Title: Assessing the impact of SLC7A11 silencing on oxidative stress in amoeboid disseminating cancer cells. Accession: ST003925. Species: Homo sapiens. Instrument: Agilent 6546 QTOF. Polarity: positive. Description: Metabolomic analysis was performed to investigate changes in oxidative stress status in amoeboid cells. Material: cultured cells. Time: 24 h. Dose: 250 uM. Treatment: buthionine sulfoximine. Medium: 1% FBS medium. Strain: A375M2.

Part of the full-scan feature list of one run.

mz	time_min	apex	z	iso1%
263.126	17.34	5.5e3	-	-
338.259	17.34	4.8e3	-	-
476.355	17.34	4.4e3	-	-
256.298	17.36	1.6e4	1	27
397.199	17.36	1.2e4	1	37
473.262	17.36	1.2e4	-	-
951.592	17.36	1.1e4	1	58
105.044	17.36	4.7e3	-	-
499.112	17.36	4.2e3	-	-
984.564	17.38	5.0e3	1	67
111.043	17.38	4.6e3	-	-
732.548	17.38	4.2e3	-	-
326.378	17.39	5.0e3	-	-
400.340	17.41	2.1e4	1	33
595.264	17.41	5.7e3	-	-
617.245	17.43	1.5e4	1	57
391.327	17.44	1.4e4	1	35
369.345	17.44	4.6e3	-	-
305.171	17.44	4.5e3	-	-
1085.797	17.44	4.2e3	1	59
327.176	17.46	6.5e3	-	-
329.133	17.46	5.1e3	-	-
898.318	17.46	4.5e3	1	61
395.165	17.49	1.5e4	-	-
113.059	17.51	2.2e4	-	-
393.150	17.51	5.4e3	-	-
339.152	17.53	9.2e3	-	-
295.188	17.53	6.8e3	-	-
358.979	17.53	4.5e3	-	-
269.137	17.54	2.1e4	1	17
135.080	17.54	1.7e4	-	-
181.121	17.54	1.2e4	-	-
163.074	17.54	1.0e4	-	-
256.262	17.54	9.1e3	-	-
195.100	17.54	7.0e3	-	-
339.119	17.54	6.4e3	-	-
487.358	17.54	5.2e3	-	-
448.215	17.56	2.1e4	1	25
107.085	17.56	1.6e4	-	-
209.116	17.56	1.1e4	-	-
